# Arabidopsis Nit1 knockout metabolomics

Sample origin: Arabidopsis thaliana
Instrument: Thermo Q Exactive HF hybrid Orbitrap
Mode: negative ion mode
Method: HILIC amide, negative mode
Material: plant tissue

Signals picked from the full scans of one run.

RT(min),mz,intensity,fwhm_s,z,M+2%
5.54,645.258,8.2e5,3,1,-
5.54,103.003,5.7e5,11,-,-
5.54,325.114,3.2e5,6,-,-
5.54,189.004,3.2e5,7,-,-
5.54,457.115,2.8e5,2,-,-
5.55,114.030,1.9e6,2,1,-
5.55,341.077,1.4e6,6,1,-
5.55,365.124,6.0e5,3,-,-
5.55,478.089,5.2e5,3,1,10
5.55,149.023,4.0e5,5,-,-
5.55,220.032,3.3e5,3,-,-
5.55,237.040,3.2e5,7,-,-
5.55,164.047,3.0e5,6,-,-
5.56,405.177,6.9e5,2,1,-
5.56,175.024,6.1e5,11,-,-
5.56,241.036,4.6e5,4,1,-
5.56,319.067,1.6e6,4,1,-
5.56,87.008,3.5e5,15,-,-
5.57,338.089,3.1e5,5,-,-
5.58,133.013,3.4e6,4,-,-
5.58,315.109,4.3e5,5,1,-
5.58,229.997,3.9e5,13,-,-
5.58,146.965,2.8e5,8,-,-
5.59,91.002,2.1e6,16,1,-
5.59,275.152,1.6e6,4,1,-
5.60,339.092,1.0e6,5,1,-
5.60,356.084,7.8e5,5,1,-
5.60,134.864,6.9e5,9,-,-
5.60,136.862,2.8e5,10,-,-
5.61,347.026,1.7e6,12,1,4
5.61,365.036,6.3e5,12,1,-
5.61,838.243,3.5e5,2,-,-
5.61,293.088,3.3e5,5,1,-
5.63,489.152,8.0e5,2,1,-
5.63,474.148,6.5e5,4,1,-
5.63,535.146,5.5e5,4,1,-
5.63,351.166,4.2e5,3,1,-
5.63,132.867,7.8e5,5,-,-
5.63,209.066,4.8e5,5,1,19
5.63,405.177,2.9e5,3,-,-
